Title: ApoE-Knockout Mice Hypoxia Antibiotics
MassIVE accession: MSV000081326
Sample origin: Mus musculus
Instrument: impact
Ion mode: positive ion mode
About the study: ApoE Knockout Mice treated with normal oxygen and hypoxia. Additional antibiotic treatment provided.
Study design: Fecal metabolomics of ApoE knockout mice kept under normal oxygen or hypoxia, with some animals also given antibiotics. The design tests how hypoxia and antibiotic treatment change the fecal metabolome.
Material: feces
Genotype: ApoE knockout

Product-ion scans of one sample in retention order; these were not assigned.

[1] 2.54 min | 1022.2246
mass & norm. int. \\
373.274 & 1000 \\
391.285 & 633 \\
355.264 & 614 \\
374.277 & 206 \\
356.266 & 143 \\
392.287 & 142 \\
337.253 & 63 \\

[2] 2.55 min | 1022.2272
mass & norm. int. \\
373.274 & 1000 \\
355.264 & 713 \\
391.285 & 658 \\
374.277 & 229 \\
392.287 & 159 \\
356.266 & 149 \\
337.252 & 74 \\

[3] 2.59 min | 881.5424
mass & norm. int. \\
373.271 & 1000 \\
355.262 & 860 \\
353.247 & 561 \\
389.269 & 421 \\
371.256 & 414 \\
407.277 & 379 \\
372.261 & 301 \\
356.269 & 250 \\
374.276 & 240 \\
357.278 & 228 \\
391.280 & 207 \\
335.231 & 195 \\
408.285 & 183 \\
429.266 & 172 \\
343.261 & 166 \\
390.268 & 166 \\
354.253 & 157 \\
195.143 & 112 \\
337.250 & 103 \\
358.277 & 103 \\
409.292 & 102 \\
137.060 & 93 \\
161.134 & 93 \\
294.216 & 93 \\
432.281 & 90 \\
354.213 & 88 \\
110.074 & 87 \\
197.131 & 87 \\

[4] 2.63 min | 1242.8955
mass & norm. int. \\
373.275 & 1000 \\
426.322 & 370 \\
374.278 & 248 \\
817.582 & 239 \\
355.264 & 118 \\
818.584 & 104 \\
391.285 & 85 \\
427.325 & 82 \\
799.571 & 44 \\

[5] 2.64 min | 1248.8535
mass & norm. int. \\
431.277 & 1000 \\
373.274 & 655 \\
374.277 & 531 \\
426.322 & 414 \\
427.324 & 343 \\
355.263 & 297 \\
432.280 & 270 \\
839.561 & 268 \\
818.584 & 234 \\
356.267 & 192 \\
840.566 & 166 \\
819.587 & 164 \\
375.279 & 154 \\
449.287 & 120 \\
428.326 & 110 \\
817.579 & 95 \\
391.284 & 70 \\
392.289 & 67 \\
820.589 & 56 \\
357.269 & 51 \\
841.568 & 46 \\
433.283 & 43 \\

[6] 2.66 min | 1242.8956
mass & norm. int. \\
373.275 & 1000 \\
426.322 & 994 \\
817.581 & 477 \\
355.264 & 453 \\
374.277 & 253 \\
427.325 & 224 \\
818.584 & 202 \\
391.284 & 135 \\
356.267 & 112 \\
799.570 & 57 \\
819.586 & 56 \\
834.607 & 53 \\

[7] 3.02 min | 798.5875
mass & norm. int. \\
391.283 & 1000 \\
373.274 & 864 \\
413.266 & 702 \\
184.074 & 461 \\
355.261 & 439 \\
309.259 & 432 \\
374.276 & 341 \\
392.279 & 310 \\
390.267 & 227 \\
337.256 & 208 \\
538.529 & 191 \\
310.258 & 165 \\
375.279 & 157 \\
245.150 & 155 \\
318.305 & 150 \\
414.268 & 150 \\
356.268 & 146 \\
387.194 & 119 \\
319.306 & 117 \\
796.435 & 117 \\
405.227 & 112 \\
262.225 & 107 \\
407.091 & 107 \\
280.234 & 105 \\
148.076 & 103 \\
605.222 & 103 \\
268.264 & 100 \\
127.063 & 98 \\

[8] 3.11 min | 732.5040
mass & norm. int. \\
184.074 & 1000 \\
318.301 & 926 \\
300.289 & 306 \\
282.282 & 177 \\
319.305 & 170 \\
302.297 & 103 \\
301.294 & 93 \\
283.281 & 82 \\
185.081 & 80 \\
264.266 & 72 \\
270.277 & 60 \\
288.154 & 54 \\
303.161 & 53 \\
477.293 & 49 \\
318.211 & 45 \\
516.297 & 42 \\
234.152 & 40 \\

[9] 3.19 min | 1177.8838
mass & norm. int. \\
357.278 & 1000 \\
358.282 & 307 \\
375.289 & 120 \\
785.592 & 86 \\
786.588 & 58 \\
339.268 & 48 \\
376.291 & 43 \\
184.074 & 42 \\

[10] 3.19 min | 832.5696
mass & norm. int. \\
299.258 & 1000 \\
440.276 & 771 \\
300.260 & 229 \\
441.279 & 201 \\
422.265 & 198 \\
379.220 & 109 \\
423.269 & 99 \\
357.278 & 80 \\
401.340 & 75 \\
216.064 & 65 \\
268.261 & 62 \\
269.269 & 49 \\
402.344 & 49 \\
437.191 & 46 \\
184.076 & 43 \\
358.284 & 42 \\

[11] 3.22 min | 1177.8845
mass & norm. int. \\
357.280 & 1000 \\
358.283 & 608 \\
375.290 & 383 \\
785.592 & 272 \\
786.594 & 133 \\
339.269 & 117 \\
376.293 & 80 \\
359.286 & 52 \\
767.580 & 48 \\

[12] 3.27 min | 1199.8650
mass & norm. int. \\
415.282 & 1000 \\
413.266 & 372 \\
433.292 & 283 \\
416.286 & 256 \\
807.572 & 161 \\
414.269 & 104 \\
434.295 & 68 \\
417.286 & 61 \\
808.575 & 61 \\

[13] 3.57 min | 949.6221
mass & norm. int. \\
496.339 & 1000 \\
184.074 & 443 \\
497.341 & 204 \\
104.107 & 167 \\
478.331 & 57 \\
518.322 & 50 \\

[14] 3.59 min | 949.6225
mass & norm. int. \\
496.339 & 1000 \\
184.074 & 438 \\
497.343 & 315 \\
104.107 & 182 \\
478.325 & 92 \\
498.345 & 61 \\
518.321 & 44 \\

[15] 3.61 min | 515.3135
mass & norm. int. \\
459.249 & 1000 \\
104.107 & 362 \\
313.275 & 288 \\
146.983 & 259 \\
460.252 & 109 \\
478.328 & 65 \\

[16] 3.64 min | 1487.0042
mass & norm. int. \\
496.340 & 1000 \\
991.671 & 512 \\
992.675 & 252 \\
497.343 & 203 \\
184.074 & 102 \\
104.107 & 83 \\
993.677 & 77 \\
498.346 & 45 \\

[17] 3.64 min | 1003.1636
mass & norm. int. \\
496.339 & 1000 \\
518.321 & 687 \\
104.107 & 378 \\
184.074 & 339 \\
459.249 & 263 \\
497.342 & 261 \\
519.325 & 170 \\
991.671 & 145 \\
460.251 & 83 \\
992.674 & 83 \\
498.345 & 68 \\
478.330 & 62 \\

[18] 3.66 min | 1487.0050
mass & norm. int. \\
496.340 & 1000 \\
991.671 & 486 \\
497.343 & 299 \\
992.673 & 244 \\
184.074 & 129 \\
104.107 & 88 \\
993.678 & 79 \\
478.329 & 44 \\
498.345 & 41 \\

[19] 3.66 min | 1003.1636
mass & norm. int. \\
496.339 & 1000 \\
518.320 & 646 \\
104.106 & 511 \\
184.073 & 347 \\
459.250 & 292 \\
497.342 & 288 \\
519.325 & 262 \\
991.668 & 105 \\
460.251 & 104 \\
478.328 & 55 \\
992.676 & 55 \\
105.111 & 46 \\
508.338 & 45 \\
498.346 & 45 \\

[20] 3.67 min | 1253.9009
mass & norm. int. \\
184.074 & 1000 \\
496.340 & 476 \\
758.569 & 285 \\
104.107 & 133 \\
497.344 & 122 \\
759.569 & 118 \\
1253.898 & 101 \\
760.582 & 89 \\
185.078 & 68 \\
518.320 & 53 \\

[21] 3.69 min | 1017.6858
mass & norm. int. \\
184.074 & 1000 \\
496.340 & 462 \\
522.355 & 329 \\
497.342 & 117 \\
1017.686 & 114 \\
104.107 & 97 \\
523.358 & 86 \\
185.078 & 57 \\
518.319 & 53 \\

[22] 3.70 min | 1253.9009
mass & norm. int. \\
184.074 & 1000 \\
496.339 & 421 \\
758.570 & 197 \\
497.342 & 119 \\
1253.898 & 97 \\
759.570 & 81 \\
760.581 & 75 \\
104.107 & 67 \\
185.078 & 59 \\
522.352 & 58 \\
518.321 & 43 \\

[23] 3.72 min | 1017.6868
mass & norm. int. \\
184.074 & 1000 \\
496.339 & 500 \\
522.354 & 373 \\
497.340 & 134 \\
523.358 & 124 \\
104.107 & 112 \\
1017.689 & 86 \\
185.076 & 85 \\
544.337 & 69 \\
518.325 & 53 \\
498.347 & 45 \\

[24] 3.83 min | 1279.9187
mass & norm. int. \\
184.073 & 1000 \\
522.354 & 380 \\
758.567 & 256 \\
104.108 & 164 \\
759.574 & 127 \\
1279.914 & 113 \\
523.357 & 97 \\
760.580 & 88 \\
185.077 & 78 \\
544.335 & 63 \\
545.337 & 43 \\

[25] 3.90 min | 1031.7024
mass & norm. int. \\
522.354 & 1000 \\
510.354 & 800 \\
184.075 & 687 \\
104.108 & 383 \\
523.356 & 327 \\
511.358 & 266 \\
1031.703 & 160 \\
524.360 & 126 \\
532.337 & 112 \\
544.333 & 80 \\
105.112 & 74 \\
522.271 & 71 \\
504.346 & 67 \\
545.332 & 57 \\
512.362 & 53 \\
493.340 & 49 \\
146.981 & 46 \\
492.347 & 42 \\

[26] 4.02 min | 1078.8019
mass & norm. int. \\
780.550 & 1000 \\
782.561 & 450 \\
781.553 & 443 \\
721.478 & 369 \\
146.982 & 309 \\
597.486 & 271 \\
722.483 & 216 \\
783.568 & 134 \\
723.489 & 117 \\
598.492 & 112 \\
599.498 & 111 \\
575.503 & 86 \\
724.496 & 57 \\
576.510 & 57 \\
184.076 & 52 \\
164.994 & 49 \\
784.571 & 41 \\

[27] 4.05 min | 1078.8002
mass & norm. int. \\
781.557 & 1000 \\
780.548 & 896 \\
782.563 & 540 \\
721.478 & 528 \\
146.982 & 451 \\
723.490 & 288 \\
597.485 & 253 \\
722.477 & 238 \\
783.565 & 179 \\
599.502 & 160 \\
598.488 & 143 \\
784.569 & 114 \\
184.075 & 92 \\
87.101 & 77 \\
576.497 & 61 \\
147.014 & 58 \\
317.223 & 57 \\
600.530 & 55 \\
575.421 & 54 \\
97.103 & 53 \\
518.352 & 53 \\
597.375 & 53 \\
86.097 & 50 \\
188.001 & 50 \\
589.536 & 50 \\
783.416 & 49 \\
798.666 & 49 \\
421.267 & 46 \\

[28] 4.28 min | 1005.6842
mass & norm. int. \\
524.372 & 1000 \\
184.074 & 407 \\
525.374 & 302 \\
104.107 & 153 \\
526.378 & 73 \\
185.079 & 41 \\

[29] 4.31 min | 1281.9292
mass & norm. int. \\
184.074 & 1000 \\
524.370 & 353 \\
758.568 & 200 \\
525.372 & 118 \\
759.572 & 104 \\
1281.927 & 82 \\
104.107 & 69 \\
760.581 & 65 \\
761.589 & 42 \\

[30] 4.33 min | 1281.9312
mass & norm. int. \\
184.074 & 1000 \\
524.370 & 370 \\
758.567 & 204 \\
759.572 & 119 \\
525.373 & 108 \\
760.583 & 105 \\
1281.928 & 90 \\
185.077 & 73 \\
104.107 & 62 \\

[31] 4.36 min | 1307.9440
mass & norm. int. \\
184.074 & 1000 \\
524.370 & 437 \\
784.583 & 224 \\
546.349 & 184 \\
780.551 & 137 \\
1307.945 & 126 \\
487.281 & 124 \\
525.373 & 101 \\
781.551 & 97 \\
104.107 & 92 \\
782.562 & 89 \\
547.355 & 79 \\
786.599 & 77 \\
785.588 & 73 \\
721.487 & 62 \\
185.077 & 61 \\
783.563 & 57 \\
1305.934 & 46 \\
787.592 & 41 \\

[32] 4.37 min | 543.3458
mass & norm. int. \\
487.279 & 1000 \\
104.107 & 367 \\
146.982 & 287 \\
341.306 & 190 \\
488.285 & 104 \\
443.253 & 41 \\

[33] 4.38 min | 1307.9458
mass & norm. int. \\
184.074 & 1000 \\
524.369 & 346 \\
546.351 & 266 \\
784.584 & 220 \\
104.106 & 180 \\
780.554 & 119 \\
781.551 & 114 \\
782.562 & 113 \\
547.355 & 109 \\
525.374 & 104 \\
1307.937 & 98 \\
785.585 & 90 \\
185.075 & 77 \\
487.278 & 60 \\
146.983 & 55 \\
786.601 & 46 \\
1304.916 & 44 \\

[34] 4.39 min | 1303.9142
mass & norm. int. \\
184.074 & 1000 \\
546.351 & 949 \\
780.546 & 771 \\
781.548 & 413 \\
524.372 & 379 \\
487.281 & 280 \\
547.355 & 264 \\
782.564 & 235 \\
104.107 & 220 \\
784.581 & 220 \\
723.479 & 148 \\
525.374 & 146 \\
146.984 & 135 \\
783.567 & 129 \\
721.479 & 128 \\
1303.921 & 120 \\
597.486 & 119 \\
548.359 & 89 \\
488.278 & 84 \\
722.475 & 83 \\
185.078 & 73 \\
785.593 & 66 \\
599.495 & 64 \\
780.363 & 57 \\
124.997 & 55 \\
184.031 & 55 \\
366.143 & 53 \\
186.078 & 50 \\

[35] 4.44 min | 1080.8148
mass & norm. int. \\
780.550 & 1000 \\
782.562 & 461 \\
781.551 & 454 \\
721.479 & 339 \\
146.982 & 276 \\
597.485 & 160 \\
722.479 & 143 \\
783.567 & 141 \\
723.489 & 121 \\
598.488 & 87 \\
599.498 & 56 \\
164.992 & 46 \\

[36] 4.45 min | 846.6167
mass & norm. int. \\
546.352 & 1000 \\
487.279 & 663 \\
104.106 & 314 \\
547.354 & 283 \\
488.282 & 195 \\
548.356 & 78 \\
489.281 & 47 \\
666.639 & 45 \\
282.276 & 40 \\

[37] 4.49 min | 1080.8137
mass & norm. int. \\
780.550 & 1000 \\
781.554 & 404 \\
782.563 & 342 \\
721.477 & 281 \\
146.982 & 221 \\
597.484 & 179 \\
783.566 & 136 \\
722.481 & 129 \\
723.488 & 123 \\
598.489 & 76 \\
599.497 & 56 \\
575.505 & 45 \\
86.097 & 40 \\

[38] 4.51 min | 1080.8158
mass & norm. int. \\
780.549 & 1000 \\
782.564 & 393 \\
781.550 & 360 \\
721.475 & 342 \\
146.982 & 309 \\
597.484 & 239 \\
723.489 & 183 \\
722.479 & 173 \\
783.566 & 151 \\
599.492 & 119 \\
598.485 & 112 \\
86.097 & 87 \\
575.505 & 78 \\
164.992 & 47 \\
724.502 & 40 \\

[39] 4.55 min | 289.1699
mass & norm. int. \\
198.115 & 1000 \\
182.100 & 231 \\
183.102 & 226 \\
199.119 & 196 \\
195.103 & 141 \\
180.085 & 138 \\
124.086 & 113 \\
167.079 & 113 \\
289.169 & 105 \\
105.072 & 102 \\
155.082 & 99 \\
154.080 & 96 \\
93.037 & 85 \\
99.049 & 85 \\
123.026 & 85 \\
168.091 & 85 \\
156.077 & 63 \\
197.109 & 55 \\

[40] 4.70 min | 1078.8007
mass & norm. int. \\
780.550 & 1000 \\
781.552 & 460 \\
782.563 & 424 \\
721.476 & 308 \\
146.982 & 242 \\
597.484 & 163 \\
783.567 & 155 \\
723.491 & 146 \\
722.481 & 109 \\
598.487 & 77 \\
599.499 & 68 \\
575.504 & 57 \\

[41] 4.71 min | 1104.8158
mass & norm. int. \\
806.565 & 1000 \\
807.568 & 481 \\
808.575 & 300 \\
747.489 & 275 \\
146.982 & 273 \\
623.500 & 227 \\
748.492 & 171 \\
624.506 & 166 \\
809.591 & 120 \\
782.565 & 80 \\
749.505 & 74 \\
780.550 & 67 \\
781.546 & 63 \\
750.516 & 59 \\
625.515 & 52 \\
601.525 & 51 \\
86.097 & 48 \\
783.574 & 45 \\

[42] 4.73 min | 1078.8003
mass & norm. int. \\
780.549 & 1000 \\
782.561 & 456 \\
781.555 & 392 \\
146.982 & 328 \\
597.484 & 289 \\
721.475 & 288 \\
783.566 & 190 \\
722.476 & 179 \\
723.492 & 144 \\
598.490 & 106 \\
575.504 & 71 \\
599.499 & 69 \\
164.993 & 47 \\
577.517 & 45 \\
724.491 & 45 \\

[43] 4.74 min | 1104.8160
mass & norm. int. \\
806.561 & 1000 \\
807.569 & 461 \\
781.555 & 389 \\
747.494 & 370 \\
146.979 & 359 \\
780.548 & 312 \\
623.499 & 301 \\
748.490 & 282 \\
808.577 & 273 \\
809.574 & 188 \\
184.074 & 182 \\
749.484 & 177 \\
721.479 & 174 \\
748.424 & 166 \\
782.548 & 149 \\
86.091 & 141 \\
312.172 & 122 \\
896.254 & 119 \\
125.060 & 108 \\
275.190 & 108 \\
742.505 & 108 \\
808.472 & 108 \\
87.098 & 105 \\
806.361 & 99 \\
623.405 & 91 \\
286.014 & 83 \\
186.079 & 80 \\
597.480 & 80 \\

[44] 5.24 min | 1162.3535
mass & norm. int. \\
184.074 & 1000 \\
781.557 & 408 \\
780.549 & 330 \\
782.553 & 283 \\
721.474 & 249 \\
146.983 & 214 \\
783.570 & 208 \\
723.486 & 170 \\
758.574 & 150 \\
577.522 & 137 \\
597.487 & 137 \\
806.567 & 133 \\
575.501 & 124 \\
599.510 & 116 \\
86.089 & 114 \\
198.089 & 109 \\
625.531 & 105 \\
784.584 & 105 \\
759.560 & 99 \\
724.502 & 92 \\
722.471 & 90 \\
695.459 & 84 \\
725.487 & 82 \\
185.077 & 81 \\
750.500 & 77 \\
760.570 & 77 \\
759.579 & 75 \\
623.472 & 73 \\

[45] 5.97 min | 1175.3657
mass & norm. int. \\
184.074 & 1000 \\
806.566 & 756 \\
782.566 & 470 \\
146.982 & 423 \\
747.499 & 327 \\
808.581 & 296 \\
807.569 & 277 \\
780.548 & 267 \\
623.501 & 199 \\
758.551 & 195 \\
599.495 & 170 \\
781.550 & 160 \\
748.490 & 158 \\
784.577 & 152 \\
601.523 & 136 \\
86.099 & 131 \\
721.474 & 127 \\
768.534 & 125 \\
809.590 & 125 \\
806.463 & 123 \\
749.492 & 121 \\
783.559 & 103 \\
597.482 & 99 \\
184.122 & 88 \\
794.577 & 88 \\
722.464 & 86 \\
625.507 & 82 \\
723.496 & 82 \\

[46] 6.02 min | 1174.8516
mass & norm. int. \\
184.074 & 1000 \\
146.982 & 450 \\
806.569 & 427 \\
784.572 & 275 \\
185.078 & 234 \\
782.576 & 216 \\
786.590 & 216 \\
623.500 & 206 \\
809.577 & 206 \\
783.567 & 201 \\
780.555 & 188 \\
721.471 & 173 \\
164.997 & 163 \\
723.405 & 158 \\
723.480 & 137 \\
724.497 & 135 \\
709.490 & 132 \\
807.574 & 132 \\
599.499 & 127 \\
758.575 & 122 \\
808.584 & 112 \\
747.487 & 109 \\
794.565 & 109 \\
758.518 & 97 \\
781.569 & 92 \\
121.099 & 89 \\
780.487 & 89 \\
597.476 & 86 \\

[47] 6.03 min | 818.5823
mass & norm. int. \\
184.074 & 1000 \\
146.982 & 300 \\
635.498 & 128 \\
757.515 & 96 \\
185.077 & 89 \\
759.485 & 78 \\
125.001 & 69 \\
816.581 & 69 \\
758.516 & 60 \\
756.503 & 55 \\
86.093 & 51 \\
611.543 & 48 \\
327.279 & 46 \\
148.988 & 45 \\
758.508 & 44 \\
636.505 & 43 \\
186.078 & 42 \\

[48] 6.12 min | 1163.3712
mass & norm. int. \\
184.074 & 1000 \\
806.565 & 242 \\
146.982 & 171 \\
783.575 & 153 \\
782.567 & 143 \\
723.493 & 142 \\
768.554 & 121 \\
780.547 & 108 \\
769.555 & 98 \\
709.479 & 95 \\
724.496 & 92 \\
623.495 & 82 \\
784.593 & 82 \\
781.552 & 80 \\
807.561 & 78 \\
785.586 & 73 \\
782.460 & 62 \\
185.080 & 61 \\
760.585 & 60 \\
710.481 & 55 \\
722.490 & 52 \\
761.579 & 51 \\
748.498 & 49 \\
808.568 & 48 \\
747.436 & 46 \\
786.601 & 45 \\
732.406 & 44 \\
746.578 & 44 \\

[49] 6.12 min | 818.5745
mass & norm. int. \\
184.075 & 1000 \\
146.981 & 123 \\
759.493 & 119 \\
186.071 & 111 \\
635.503 & 99 \\
185.075 & 90 \\
818.577 & 90 \\
264.267 & 72 \\
165.128 & 63 \\
104.104 & 53 \\
638.527 & 53 \\
757.509 & 53 \\
633.521 & 49 \\
613.515 & 48 \\
758.520 & 46 \\
121.105 & 45 \\
637.508 & 45 \\
117.089 & 44 \\
131.088 & 44 \\
319.202 & 43 \\
815.602 & 42 \\

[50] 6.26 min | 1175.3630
mass & norm. int. \\
184.074 & 1000 \\
806.565 & 232 \\
146.983 & 203 \\
624.510 & 188 \\
747.494 & 181 \\
784.588 & 164 \\
723.495 & 162 \\
782.565 & 153 \\
808.570 & 153 \\
783.569 & 125 \\
86.097 & 120 \\
809.595 & 109 \\
748.492 & 106 \\
780.545 & 97 \\
807.559 & 97 \\
623.489 & 90 \\
783.525 & 90 \\
186.076 & 89 \\
198.086 & 86 \\
599.503 & 84 \\
760.590 & 79 \\
626.516 & 78 \\
185.076 & 76 \\
623.440 & 70 \\
603.542 & 67 \\
601.513 & 65 \\
786.586 & 65 \\
578.508 & 64 \\

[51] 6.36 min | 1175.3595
mass & norm. int. \\
184.074 & 1000 \\
782.563 & 246 \\
146.982 & 208 \\
807.566 & 136 \\
806.571 & 126 \\
599.500 & 117 \\
784.581 & 117 \\
785.589 & 96 \\
724.498 & 88 \\
747.489 & 87 \\
184.041 & 82 \\
185.077 & 80 \\
723.500 & 79 \\
601.498 & 65 \\
798.601 & 64 \\
809.591 & 64 \\
768.539 & 62 \\
760.579 & 61 \\
806.453 & 60 \\
756.542 & 57 \\
749.507 & 56 \\
229.197 & 54 \\
783.574 & 54 \\
808.583 & 54 \\
786.610 & 52 \\
164.994 & 50 \\
780.534 & 50 \\
86.103 & 49 \\
